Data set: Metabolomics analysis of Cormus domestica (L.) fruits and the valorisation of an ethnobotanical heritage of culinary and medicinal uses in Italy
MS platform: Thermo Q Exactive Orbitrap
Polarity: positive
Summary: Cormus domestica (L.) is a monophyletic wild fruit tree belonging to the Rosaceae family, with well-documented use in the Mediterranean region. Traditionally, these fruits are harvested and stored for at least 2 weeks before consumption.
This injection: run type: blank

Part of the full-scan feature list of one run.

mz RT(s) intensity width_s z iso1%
251.185 351 1.2e6 9 - -
179.107 351 5.3e5 14 - -
153.054 351 4.0e5 2 - -
130.965 351 6.6e5 5 - -
337.700 351 6.3e5 2 - -
340.178 351 4.7e5 2 - -
344.690 352 5.2e5 2 - -
347.167 352 3.9e5 2 - -
335.222 352 3.4e5 2 - -
354.157 352 5.0e5 2 - -
351.679 352 4.7e5 2 - -
205.083 352 4.2e5 10 - -
263.125 352 3.3e5 10 - -
137.132 353 7.9e5 10 - -
532.296 353 3.8e5 2 - -
295.151 354 6.5e5 5 - -
215.158 354 3.3e5 3 - -
277.141 355 1.2e6 3 - -
237.148 355 5.9e5 4 - -
300.217 355 5.2e5 3 - -
272.185 355 3.4e5 4 - -
246.206 355 1.3e6 9 - -
235.154 355 4.6e5 7 - -
280.212 355 3.9e5 6 - -
105.070 356 4.2e5 42 - -
183.078 357 1.4e6 6 - -
201.088 357 6.3e5 6 - -
199.094 357 3.4e5 10 - -
191.104 357 1.2e6 15 - -
205.060 357 8.4e5 5 - -
186.149 357 4.0e5 33 - -
285.101 357 2.9e5 12 - -
235.190 357 2.8e5 3 - -
133.101 357 9.4e5 18 - -
130.055 357 3.8e5 433 - -
161.096 358 1.6e6 7 1 11
153.054 358 5.1e5 21 - -
211.133 359 5.6e5 6 - -
239.104 359 3.5e5 16 - -
362.191 360 3.2e5 2 - -
173.209 360 7.1e5 5 - -
177.055 360 3.6e5 9 - -
255.084 360 3.4e5 4 - -
359.713 360 4.5e5 2 - -
366.703 360 3.1e5 1 - -
193.131 361 5.0e5 8 - -
215.125 361 4.2e5 32 - -
171.149 361 1.9e6 9 1 12
183.099 363 3.5e5 7 - -
253.141 363 8.7e5 12 - -
165.091 363 3.6e5 40 - -
139.039 364 3.7e5 11 - -
233.114 364 2.8e5 6 - -
196.130 365 3.1e5 10 - -
237.109 366 1.4e6 9 - -
174.149 366 4.7e5 12 - -
279.120 366 3.0e5 4 - -
197.114 366 9.0e5 6 - -
271.115 367 3.7e5 9 - -
213.109 367 4.8e5 7 - -
276.180 367 4.8e5 6 - -
253.104 367 9.8e5 5 - -
130.965 367 7.4e5 4 - -
233.078 367 3.6e5 5 - -
381.726 367 3.4e5 2 - -
193.121 367 3.1e5 30 - -
83.085 368 6.8e5 102 - -
164.143 370 3.1e5 6 - -
129.091 370 1.1e6 8 - -
246.170 371 4.3e5 5 - -
262.165 371 3.8e5 4 - -
167.106 372 2.2e6 5 1 12
251.125 372 1.9e6 6 1 16
267.120 372 1.7e6 4 1 12
258.206 372 1.2e6 4 - -
230.175 372 1.1e6 4 - -
213.148 372 1.1e6 4 - -
274.201 372 4.0e5 11 - -
195.138 372 1.4e6 4 - -
121.101 372 8.4e5 6 - -
280.212 372 1.3e6 3 1 15
252.180 372 1.3e6 3 - -
130.965 372 5.8e5 3 - -
185.118 372 3.0e5 4 - -
235.130 373 2.0e6 4 1 13
235.154 373 1.4e6 3 - -
117.091 373 1.3e6 3 - -
145.086 373 1.0e6 4 - -
206.138 373 7.2e5 4 - -
189.112 373 6.1e5 4 - -
217.143 373 1.6e6 5 1 11
153.091 373 9.0e5 191 - -
203.127 373 8.9e5 5 - -
192.099 373 4.7e5 6 - -
285.167 373 4.4e5 5 - -
207.159 374 6.2e5 5 - -
229.141 374 1.4e6 5 - -
252.217 374 3.5e5 4 - -
130.965 375 6.3e5 7 - -
249.109 375 4.8e5 6 - -
217.047 375 4.3e5 5 - -
249.146 376 3.9e5 7 - -
130.122 376 3.9e5 15 - -
197.114 377 6.5e5 8 - -
261.146 377 2.8e5 7 - -
115.075 378 1.3e6 429 - -
241.104 378 1.6e6 3 - -
139.039 378 3.6e5 12 - -
240.195 378 7.4e5 5 - -
213.112 379 2.4e6 3 1 12
230.138 379 1.8e6 3 1 11
227.126 379 9.1e5 5 - -
258.170 379 4.4e5 3 - -
279.090 379 3.1e5 4 - -
149.997 380 4.5e5 353 - -
233.094 380 4.2e5 5 - -
130.965 381 5.8e5 2 - -
211.133 382 6.3e5 5 - -
256.190 382 2.8e5 3 - -
233.114 382 5.1e5 4 - -
222.056 383 5.0e5 4 - -
192.175 383 6.6e5 4 - -
200.074 383 4.6e5 4 - -
209.078 385 1.9e6 6 1 11
186.149 385 6.4e5 5 - -
267.157 385 3.3e5 20 - -
301.162 386 2.8e5 8 - -
293.136 387 8.9e5 4 - -
139.039 387 3.7e5 2 - -
211.094 387 2.5e6 4 1 10
203.128 388 1.0e6 4 - -
189.112 388 9.3e5 4 - -
278.211 388 6.2e5 3 - -
262.216 388 2.8e5 3 - -
139.039 388 3.6e5 5 - -
236.125 388 3.1e5 3 - -
130.965 388 5.4e5 4 - -
153.054 388 4.1e5 29 - -
261.146 391 2.9e5 11 - -
213.109 393 5.8e5 5 - -
243.156 393 4.0e5 5 - -
178.159 393 3.4e5 4 - -
297.196 394 1.1e6 4 1 23
218.175 394 3.6e5 5 - -
247.169 394 3.6e5 3 - -
287.161 394 3.3e5 3 - -
200.201 394 8.4e5 5 - -
130.965 394 6.6e5 4 - -
144.138 395 1.0e6 6 - -
187.126 395 4.7e5 8 - -
241.203 395 9.9e5 3 2 30
139.039 395 3.0e5 5 - -
305.264 395 2.8e5 30 - -
193.120 396 2.8e5 17 - -
285.131 397 3.0e5 7 - -
327.178 397 1.3e6 4 1 18
251.125 398 1.1e6 7 - -
279.120 398 5.5e5 4 - -
130.965 398 6.5e5 5 - -
299.146 398 4.4e5 4 - -
246.170 398 3.5e5 5 - -
274.201 398 3.6e5 5 - -
277.128 399 7.2e5 3 - -
322.186 399 3.6e5 3 - -
353.145 399 2.2e6 3 1 27
197.114 399 1.7e6 4 - -
291.156 399 3.9e5 4 - -
175.133 399 3.7e5 4 - -
269.136 400 5.5e5 5 - -
263.125 400 3.3e5 7 - -
207.135 400 1.3e6 3 - -
185.153 400 9.1e5 4 - -
167.143 400 8.6e5 4 - -
189.112 400 5.4e5 4 - -
165.091 400 3.6e5 126 - -
230.211 400 2.7e5 2 - -
469.277 401 4.8e5 3 - -
216.196 402 4.2e5 4 - -
309.227 402 6.1e5 9 - -
153.054 402 3.7e5 8 - -
149.096 402 3.4e5 9 - -
139.039 402 3.2e5 9 - -
331.209 404 1.7e6 7 1 16
130.965 404 5.4e5 2 - -
293.136 405 6.8e5 6 - -
241.141 406 5.4e5 5 - -
230.211 406 4.1e5 3 - -
167.143 406 1.1e6 3 - -
207.135 407 2.4e6 3 1 10
185.153 407 1.2e6 4 - -
305.264 407 2.8e5 9 - -
291.156 407 3.6e5 4 - -
139.039 407 3.5e5 5 - -
300.217 407 3.2e5 3 - -
277.141 408 1.1e6 4 1 17
137.096 408 6.4e5 12 - -
130.965 408 5.3e5 4 - -
345.154 408 7.9e5 3 - -
383.110 408 7.2e5 3 - -
155.106 408 2.6e6 5 1 9
